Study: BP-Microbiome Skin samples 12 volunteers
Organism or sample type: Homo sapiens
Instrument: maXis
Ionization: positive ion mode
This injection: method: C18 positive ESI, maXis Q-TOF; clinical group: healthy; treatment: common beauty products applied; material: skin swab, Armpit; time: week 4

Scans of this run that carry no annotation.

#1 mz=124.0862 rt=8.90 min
          m/z Intensity [%]
       84.046            11
      124.087           100

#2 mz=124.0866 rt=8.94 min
          m/z Intensity [%]
      102.093             7
      124.087           100

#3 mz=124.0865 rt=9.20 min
          m/z Intensity [%]
      105.960             9
      124.086           100

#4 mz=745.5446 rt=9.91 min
          m/z Intensity [%]
      101.094            52
      115.111            87
      173.094            52
      173.154            67
      189.166            50
      189.842            48
      195.801            57
      236.164            48
      243.179            52
      272.700            52
      299.745            54
      313.198            50
      447.295            51
      524.850            50
      563.372            48
      649.105            49
      743.479           100
      743.983            87

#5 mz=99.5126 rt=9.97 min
          m/z Intensity [%]
       74.937            15
       76.931            26
       78.999            18
       83.994            18
       87.003            32
       88.004            90
       88.022            23
       89.002            18
       92.946            22
       96.045            16
       97.010           100
       98.006            56

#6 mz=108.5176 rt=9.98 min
          m/z Intensity [%]
       82.997            34
       87.006            85
       88.004            29
       96.011            20
       96.127             8
       97.010            26
       98.014           100
       98.082             8
      106.019            17

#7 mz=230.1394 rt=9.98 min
          m/z Intensity [%]
      119.958             9
      125.032            13
      137.964            12
      138.065             9
      139.900            11
      141.988            10
      145.959            13
      159.972            11
      165.958            13
      178.938             9
      184.101            12
      186.955            10
      187.962            11
      187.981            11
      188.980            10
      190.978            14
      219.935            13
      230.141           100

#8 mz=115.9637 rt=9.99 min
          m/z Intensity [%]
       74.939            31
       83.931            25
       85.946            19
       92.948            41
       97.952            18
      105.931             7
      113.963            31
      115.963           100

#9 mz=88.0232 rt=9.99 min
          m/z Intensity [%]
       77.998            78
       82.995            83
       85.007            67
       86.006           100

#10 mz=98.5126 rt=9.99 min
          m/z Intensity [%]
       77.001             5
       78.000            12
       79.023             6
       87.004           100
       88.003             7
       89.012             4
       90.009             4
       93.000             6
       95.011             3
       96.010            37
       97.009            27

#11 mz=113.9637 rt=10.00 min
          m/z Intensity [%]
       80.987             3
       86.935             2
       88.937             5
       89.941             3
       90.948            11
       90.967             3
       91.944             2
       98.084             4
      100.950             4
      108.957             4
      111.059             1
      113.964           100
